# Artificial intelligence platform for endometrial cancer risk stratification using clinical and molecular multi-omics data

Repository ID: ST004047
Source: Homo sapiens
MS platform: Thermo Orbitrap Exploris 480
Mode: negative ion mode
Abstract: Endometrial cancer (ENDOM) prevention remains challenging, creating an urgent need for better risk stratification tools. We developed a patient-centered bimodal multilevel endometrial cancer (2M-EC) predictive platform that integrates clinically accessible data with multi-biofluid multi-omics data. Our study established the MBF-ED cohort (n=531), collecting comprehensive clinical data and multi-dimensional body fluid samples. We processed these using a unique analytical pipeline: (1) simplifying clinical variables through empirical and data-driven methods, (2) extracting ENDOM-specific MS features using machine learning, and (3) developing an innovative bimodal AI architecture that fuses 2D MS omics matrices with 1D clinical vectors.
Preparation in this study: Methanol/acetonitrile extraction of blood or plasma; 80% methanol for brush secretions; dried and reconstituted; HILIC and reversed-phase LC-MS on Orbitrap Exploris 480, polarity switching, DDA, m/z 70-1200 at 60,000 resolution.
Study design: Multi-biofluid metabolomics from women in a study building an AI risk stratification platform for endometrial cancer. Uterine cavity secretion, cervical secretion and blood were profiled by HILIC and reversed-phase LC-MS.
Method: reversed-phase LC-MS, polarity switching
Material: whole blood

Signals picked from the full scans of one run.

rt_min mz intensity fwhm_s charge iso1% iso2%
9.56 461.267 7.6e5 5 - - -
9.56 255.631 6.1e5 17 - - -
9.57 230.563 1.4e6 7 - - -
9.57 255.246 1.1e6 7 - - -
9.57 325.275 6.8e5 7 - - -
9.57 826.596 6.6e5 9 - - -
9.58 490.295 1.9e6 4 1 32 -
9.58 554.350 1.9e6 4 - - -
9.58 845.565 1.5e6 19 - - -
9.58 478.294 1.4e6 4 - - -
9.58 538.375 8.9e5 15 - - -
9.58 605.477 8.8e5 13 - - -
9.58 435.288 8.7e5 3 - - -
9.58 101.061 7.4e5 15 - - -
9.59 441.395 6.7e6 3 1 27 -
9.59 829.570 3.0e6 9 1 47 -
9.59 421.369 2.9e6 6 1 34 -
9.59 488.359 2.4e6 4 - - -
9.59 156.895 2.2e6 74 - - -
9.59 618.403 2.2e6 6 1 47 -
9.59 698.512 1.1e6 6 1 72 -
9.59 581.478 1.0e6 7 1 44 -
9.59 283.110 7.0e5 3 - - -
9.60 248.080 4.3e6 17 - - -
9.60 115.076 3.9e6 7 - - -
9.60 117.929 2.6e6 3 - - -
9.60 570.482 2.0e6 7 1 34 -
9.60 489.278 1.9e6 4 - - -
9.60 227.202 1.8e6 17 - - -
9.60 541.446 1.1e6 6 1 40 -
9.60 619.493 8.1e5 19 - - -
9.61 437.364 6.8e6 6 1 25 -
9.61 295.228 5.5e6 8 1 16 -
9.61 259.010 2.2e6 19 - - -
9.61 225.059 2.0e6 13 - - -
9.61 564.391 1.2e6 12 1 49 -
9.61 393.374 1.1e6 5 - - -
9.61 807.502 9.0e5 10 - - -
9.61 769.502 9.0e5 7 - - -
9.63 266.018 2.5e6 48 - - -
